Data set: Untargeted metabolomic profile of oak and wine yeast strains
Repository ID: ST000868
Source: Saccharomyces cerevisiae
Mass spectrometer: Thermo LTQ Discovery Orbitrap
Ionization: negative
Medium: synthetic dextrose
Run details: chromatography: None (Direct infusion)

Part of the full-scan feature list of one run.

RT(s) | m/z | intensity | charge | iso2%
22 | 163.971 | 6.1e4 | - | -
22 | 785.949 | 4.6e4 | - | -
22 | 276.854 | 3.9e4 | - | -
23 | 656.417 | 3.3e5 | - | -
23 | 656.476 | 3.1e5 | - | -
23 | 116.960 | 8.8e4 | - | -
23 | 238.859 | 8.3e4 | - | -
23 | 272.837 | 7.5e4 | - | -
23 | 72.924 | 6.7e4 | - | -
23 | 164.139 | 6.2e4 | - | -
23 | 72.939 | 5.0e4 | - | -
23 | 72.945 | 4.9e4 | - | -
23 | 72.955 | 4.4e4 | - | -
23 | 164.155 | 4.2e4 | - | -
23 | 656.494 | 3.2e5 | - | -
23 | 326.592 | 2.2e5 | - | -
23 | 656.589 | 1.9e5 | - | -
23 | 164.081 | 1.0e5 | - | -
23 | 72.943 | 5.6e4 | - | -
23 | 164.134 | 4.3e4 | - | -
23 | 72.952 | 3.7e4 | - | -
23 | 211.060 | 3.5e4 | - | -
23 | 119.108 | 2.8e4 | - | -
23 | 72.962 | 2.3e4 | - | -
24 | 115.017 | 1.5e5 | - | -
24 | 336.817 | 9.4e4 | - | -
24 | 164.044 | 9.3e4 | - | -
24 | 72.911 | 6.5e4 | - | -
24 | 114.028 | 3.0e4 | - | -
24 | 656.733 | 1.1e5 | - | -
24 | 164.100 | 9.3e4 | - | -
24 | 164.074 | 8.5e4 | - | -
24 | 196.962 | 7.3e4 | - | -
24 | 97.030 | 5.2e4 | - | -
24 | 99.043 | 2.9e4 | - | -
25 | 656.553 | 1.2e5 | - | -
25 | 320.844 | 5.6e4 | - | -
25 | 180.989 | 4.0e4 | - | -
25 | 655.609 | 4.0e5 | - | -
25 | 655.861 | 3.6e5 | - | -
25 | 163.958 | 1.0e5 | - | -
25 | 72.866 | 7.7e4 | - | -
25 | 163.942 | 7.7e4 | - | -
25 | 163.946 | 6.7e4 | - | -
26 | 656.120 | 3.9e5 | - | -
26 | 220.887 | 1.3e5 | - | -
26 | 72.883 | 6.0e4 | - | -
26 | 72.873 | 5.4e4 | - | -
26 | 419.500 | 3.6e4 | - | -
26 | 164.004 | 1.1e5 | - | -
26 | 163.996 | 1.1e5 | - | -
26 | 656.574 | 1.0e5 | - | -
26 | 164.094 | 9.5e4 | - | -
26 | 72.933 | 8.9e4 | - | -
26 | 164.108 | 7.8e4 | - | -
26 | 236.056 | 4.4e4 | - | -
26 | 486.125 | 4.3e4 | - | -
26 | 357.154 | 3.2e4 | - | -
27 | 656.387 | 2.8e5 | - | -
27 | 326.587 | 2.1e5 | - | -
27 | 655.805 | 2.0e5 | - | -
27 | 164.026 | 1.1e5 | - | -
27 | 72.909 | 6.1e4 | - | -
28 | 656.172 | 3.8e5 | - | -
28 | 164.038 | 1.1e5 | - | -
28 | 164.033 | 7.1e4 | - | -
28 | 72.914 | 6.5e4 | - | -
28 | 72.918 | 5.0e4 | - | -
28 | 196.487 | 4.6e4 | - | -
28 | 656.070 | 4.8e5 | - | -
28 | 164.030 | 1.1e5 | - | -
28 | 164.014 | 9.1e4 | - | -
28 | 72.887 | 7.9e4 | - | -
28 | 72.869 | 6.9e4 | - | -
28 | 72.906 | 6.5e4 | - | -
28 | 163.964 | 6.2e4 | - | -
29 | 326.560 | 9.0e4 | - | -
29 | 486.176 | 4.0e4 | - | -
29 | 164.005 | 7.0e4 | - | -
29 | 163.935 | 5.7e4 | - | -
29 | 163.932 | 5.0e4 | - | -
29 | 182.931 | 4.1e4 | - | -
29 | 72.860 | 3.2e4 | - | -
30 | 656.205 | 2.8e5 | - | -
30 | 326.567 | 1.4e5 | - | -
30 | 655.551 | 9.3e4 | - | -
30 | 163.988 | 8.8e4 | - | -
30 | 655.512 | 8.3e4 | - | -
30 | 164.056 | 7.2e4 | - | -
30 | 72.861 | 5.5e4 | - | -
30 | 72.885 | 5.4e4 | - | -
30 | 137.028 | 3.9e4 | - | -
30 | 81.647 | 3.5e4 | - | -
30 | 115.077 | 3.0e4 | - | -
30 | 655.737 | 5.8e5 | - | -
30 | 655.562 | 2.5e5 | - | -
30 | 655.633 | 2.1e5 | 3 | -
30 | 655.479 | 1.1e5 | - | -
30 | 163.955 | 9.8e4 | - | -
30 | 163.948 | 9.6e4 | - | -
